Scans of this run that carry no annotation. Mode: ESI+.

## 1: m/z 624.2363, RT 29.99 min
147.0657  9%; 149.0449  31%; 167.0557  4%; 207.0327  20%;
209.0107  4%; 221.0844  100%; 225.0429  50%; 239.0950  29%;
281.0514  27%; 295.1029  33%; 299.0619  21%; 313.1146  3%;
355.0699  6%; 369.1223  9%

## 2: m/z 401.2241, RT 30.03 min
142.9317  3%; 167.1126  3%; 193.0172  5%; 207.0471  6%;
289.2349  4%; 311.3548  7%; 312.2974  3%; 341.1595  5%;
345.1872  100%; 346.1916  26%; 355.3479  9%; 357.9903  3%;
359.1875  5%; 365.3909  7%; 371.4554  4%; 383.3216  38%

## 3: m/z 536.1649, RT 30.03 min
147.0657  18%; 149.0449  49%; 167.0547  4%; 221.0842  14%;
223.0636  8%; 225.0426  4%; 239.0938  4%; 281.0511  100%;
299.0618  76%; 326.9655  14%; 341.0178  17%; 344.9756  17%;
355.0708  4%; 359.0287  11%; 395.3516  37%; 415.0367  47%

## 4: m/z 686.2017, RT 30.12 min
149.0448  47%; 207.0325  16%; 221.0846  68%; 222.0851  17%;
223.0812  22%; 225.0433  39%; 239.0948  24%; 281.0515  21%;
285.0097  24%; 341.0178  89%; 342.0185  47%; 343.0157  100%;
355.0703  53%; 356.0704  29%; 357.0679  62%; 359.0288  62%;
360.0286  31%; 361.0262  74%; 402.9837  20%; 429.0891  28%;
430.0905  19%; 431.0878  45%

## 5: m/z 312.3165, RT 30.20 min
277.2669  47%; 294.2854  9%; 295.2657  100%

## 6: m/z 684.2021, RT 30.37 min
147.0658  9%; 149.0449  25%; 167.0555  4%; 207.0326  11%;
221.0845  47%; 223.0639  7%; 225.0432  28%; 239.0952  13%;
266.9991  10%; 281.0512  18%; 285.0100  17%; 295.1039  4%;
299.0621  13%; 341.0179  100%; 355.0703  67%; 359.0288  76%;
400.9854  16%; 415.0356  3%; 418.9956  4%; 429.0888  41%;
475.0036  7%

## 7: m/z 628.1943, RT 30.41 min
207.0489  8%; 223.0508  30%; 241.0560  7%; 297.1213  11%;
341.2768  19%; 342.4121  6%; 355.1363  15%; 371.1556  100%;
373.1966  16%; 445.1571  46%; 447.2000  14%; 543.1383  19%;
544.1245  9%; 568.8423  17%; 569.7464  6%; 570.5242  8%;
584.3978  9%; 592.6533  10%; 593.2800  32%; 609.8330  31%;
610.5470  27%; 611.2143  71%

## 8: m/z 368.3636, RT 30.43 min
109.0239  6%; 125.0841  3%; 187.0215  4%; 191.1561  4%;
253.2315  4%; 278.1855  5%; 281.0737  23%; 283.1618  8%;
284.3407  6%; 287.0211  5%; 294.2710  9%; 308.2192  10%;
309.2771  7%; 310.2099  4%; 310.9496  4%; 313.2243  3%;
324.9983  6%; 327.1297  8%; 336.3794  4%; 340.4034  100%;
350.3079  65%; 351.3113  25%

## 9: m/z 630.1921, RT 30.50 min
223.1189  26%; 270.2521  16%; 321.2322  16%; 333.3869  17%;
371.2791  43%; 372.1367  24%; 373.2715  27%; 463.5326  19%;
510.4261  15%; 545.3645  48%; 566.4257  16%; 567.6338  18%;
570.4935  16%; 571.6127  37%; 573.4850  23%; 586.8977  27%;
594.1415  21%; 595.3259  27%; 602.6123  18%; 611.6432  46%;
612.6425  100%; 613.5905  49%

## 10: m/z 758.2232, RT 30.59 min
147.0656  17%; 149.0449  51%; 167.0557  6%; 184.0734  100%;
207.0330  6%; 221.0844  34%; 223.0642  4%; 225.0426  21%;
239.0959  8%; 266.9990  8%; 281.0511  71%; 285.0093  12%;
299.0618  54%; 326.9658  12%; 341.0178  55%; 344.9767  13%;
355.0701  28%; 359.0284  39%; 400.9849  5%; 415.0374  34%;
429.0901  6%

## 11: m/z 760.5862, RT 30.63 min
183.9774  100%; 280.9898  35%; 282.0173  17%; 283.0493  27%;
284.0162  3%; 299.0072  10%; 299.9267  5%; 301.0693  5%;
341.0699  6%; 343.0999  5%; 355.0930  7%; 357.1116  5%;
429.1954  11%; 430.1111  12%; 431.1555  23%; 432.1706  5%;
503.1207  15%; 504.3036  18%; 505.1418  32%; 506.1219  6%;
742.6324  6%; 743.5442  8%

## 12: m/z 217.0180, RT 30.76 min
86.9967  4%; 99.0748  4%; 111.0398  10%; 114.0582  3%;
115.0302  6%; 128.9831  12%; 133.0414  3%; 134.9750  4%;
139.0379  3%; 142.9588  10%; 147.1205  11%; 155.0718  73%;
156.0421  7%; 157.0283  71%; 160.9490  5%; 173.0190  86%;
175.1796  7%; 180.2325  6%; 189.0257  30%; 189.9108  13%;
199.1682  100%; 213.9994  5%

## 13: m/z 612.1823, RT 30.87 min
221.1958  4%; 281.0519  3%; 355.1008  59%; 356.1190  39%;
357.0801  100%; 372.2028  3%; 373.1501  6%; 579.2410  9%;
594.7216  3%; 595.4567  8%

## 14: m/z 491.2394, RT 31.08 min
164.8771  16%; 184.9535  7%; 207.0051  35%; 253.1728  4%;
265.1981  4%; 329.1737  5%; 331.3747  11%; 351.3272  5%;
387.3011  5%; 403.1597  14%; 404.2051  6%; 429.4997  6%;
431.3537  42%; 433.5075  16%; 434.2841  8%; 435.3475  14%;
447.3803  6%; 448.9956  5%; 463.1508  9%; 473.3515  100%;
474.5315  33%; 489.3054  49%

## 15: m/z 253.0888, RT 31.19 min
83.0272  5%; 99.0489  5%; 109.1101  6%; 123.1513  5%;
127.0190  9%; 133.1093  8%; 137.0362  6%; 155.0069  5%;
169.0560  6%; 175.0097  10%; 177.0802  9%; 183.1465  7%;
193.0638  29%; 195.0042  50%; 197.1665  15%; 207.0413  14%;
211.0803  51%; 217.1705  12%; 221.1761  5%; 225.2534  4%;
235.2027  100%; 236.1922  8%

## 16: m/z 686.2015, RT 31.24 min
149.0449  56%; 221.0844  71%; 222.0860  16%; 223.0796  18%;
225.0430  40%; 227.0396  15%; 239.0953  19%; 281.0514  23%;
285.0097  19%; 341.0176  94%; 342.0182  49%; 343.0153  100%;
355.0701  63%; 356.0700  31%; 357.0671  63%; 359.0287  64%;
360.0285  41%; 361.0262  74%; 402.9837  19%; 429.0883  21%;
430.0875  15%; 431.0862  59%

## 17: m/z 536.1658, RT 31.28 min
147.0657  19%; 149.0448  59%; 167.0559  5%; 221.0843  17%;
223.0628  9%; 225.0426  6%; 239.0949  5%; 281.0510  100%;
299.0616  73%; 326.9655  24%; 341.0185  14%; 344.9763  27%;
359.0283  10%; 395.3533  7%; 415.0369  17%

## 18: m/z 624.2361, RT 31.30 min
147.0658  10%; 149.0448  30%; 167.0554  5%; 207.0322  18%;
209.0121  3%; 221.0844  100%; 225.0432  55%; 239.0949  28%;
281.0510  27%; 295.1032  37%; 299.0616  22%; 339.2047  4%;
341.0199  4%; 355.0702  6%; 359.0286  3%; 369.1216  12%

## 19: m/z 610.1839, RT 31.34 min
147.0656  4%; 149.0449  13%; 221.0845  31%; 239.0952  9%;
266.9992  11%; 281.0513  20%; 285.0098  21%; 299.0619  13%;
344.9769  3%; 355.0702  100%; 400.9845  15%; 415.0372  11%;
418.9953  4%

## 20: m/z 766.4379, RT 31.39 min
146.9817  3%; 152.0069  5%; 184.0737  10%; 201.0906  1%;
219.1748  5%; 241.1569  2%; 330.1063  12%; 332.8359  1%;
370.1741  8%; 431.1378  1%; 548.2739  18%; 583.4162  1%;
588.3427  2%; 707.5020  3%; 766.4399  100%

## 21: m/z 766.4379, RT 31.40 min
184.0078  8%; 330.1382  31%; 331.1236  4%; 370.1634  13%;
548.2408  100%; 549.2816  10%; 588.4221  11%; 625.5726  4%;
707.5154  44%; 748.6165  13%; 749.5934  11%

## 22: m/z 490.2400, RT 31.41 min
222.9771  23%; 223.9782  100%; 224.8689  3%; 224.9790  73%;
314.9296  3%; 321.1266  4%; 322.1278  11%; 377.1881  26%;
378.1909  56%; 434.2545  12%; 450.8933  4%; 486.2088  12%;
487.2086  6%; 488.2234  43%; 490.2390  69%

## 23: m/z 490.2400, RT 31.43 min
378.2441  10%; 402.7987  5%; 430.4309  4%; 433.2914  18%;
434.2496  100%; 471.4260  3%; 472.4710  11%; 473.3260  12%;
487.2338  9%; 488.3313  8%

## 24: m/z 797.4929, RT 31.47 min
184.0605  2%; 329.2375  2%; 461.3177  2%; 471.2729  2%;
482.2208  4%; 491.2545  10%; 491.9684  2%; 513.2336  18%;
515.5181  2%; 621.6235  2%; 651.0161  2%; 656.5928  2%;
677.9316  2%; 721.6832  2%; 728.2551  2%; 737.5355  17%;
738.6355  12%; 754.2597  2%; 764.3671  2%; 778.4858  2%;
779.6451  11%; 797.5046  100%

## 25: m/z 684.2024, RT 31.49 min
147.0657  9%; 149.0449  28%; 207.0327  9%; 221.0845  44%;
223.0638  6%; 225.0431  25%; 239.0951  12%; 266.9990  9%;
281.0513  18%; 285.0097  15%; 295.1027  3%; 299.0619  12%;
341.0177  100%; 355.0702  69%; 359.0287  76%; 400.9850  16%;
415.0359  3%; 418.9957  5%; 429.0885  40%; 475.0033  8%

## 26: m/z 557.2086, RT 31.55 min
183.2075  13%; 340.0835  13%; 472.2986  5%; 538.2964  3%;
540.1054  100%

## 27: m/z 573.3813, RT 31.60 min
281.1302  12%; 311.3756  15%; 332.9893  14%; 367.3184  16%;
409.2476  19%; 429.2704  12%; 433.3431  21%; 486.5374  19%;
488.3987  15%; 499.3344  66%; 509.5033  16%; 510.4957  18%;
513.1380  36%; 515.1282  73%; 517.3820  30%; 527.5240  13%;
528.4059  14%; 529.0513  23%; 552.3812  17%; 555.5193  100%;
556.4978  39%; 564.8902  29%

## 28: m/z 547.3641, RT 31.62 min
164.9428  13%; 303.1318  6%; 312.2590  12%; 321.3351  6%;
374.2669  8%; 417.3866  13%; 443.3096  30%; 451.1189  7%;
462.3479  11%; 463.4302  8%; 466.6965  10%; 475.4604  6%;
487.4977  32%; 489.4614  29%; 501.6090  6%; 503.3469  6%;
509.4878  8%; 511.4186  30%; 521.7117  8%; 528.5624  6%;
529.5200  100%; 530.5417  57%

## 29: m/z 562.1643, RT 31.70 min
270.2979  6%; 333.3606  6%; 361.3690  86%; 362.3617  23%;
421.4749  13%; 461.5520  6%; 475.4389  8%; 477.2947  9%;
500.6000  7%; 501.8099  14%; 502.7402  15%; 503.4308  10%;
504.5187  11%; 516.5138  44%; 517.4706  80%; 518.3615  12%;
526.4766  6%; 529.5735  8%; 543.8180  61%; 544.5886  100%;
545.5571  12%; 553.7340  9%

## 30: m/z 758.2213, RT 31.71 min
125.0003  4%; 147.0655  18%; 149.0448  57%; 167.0552  7%;
184.0733  100%; 207.0323  8%; 221.0843  34%; 225.0428  23%;
239.0945  9%; 263.0352  3%; 266.9983  8%; 281.0512  77%;
285.0098  14%; 299.0620  49%; 324.9861  6%; 326.9665  11%;
341.0174  39%; 344.9764  20%; 355.0699  15%; 359.0286  36%;
415.0359  20%; 669.8837  3%

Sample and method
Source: Homo sapiens
Mass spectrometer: LTQ Orbitrap Velos
Method: lipidomics, positive mode
Material: Calu-3 2B4 cells
Time: 3 hours
Treatment: MERS-CoV expressing RFP infection
Dataset: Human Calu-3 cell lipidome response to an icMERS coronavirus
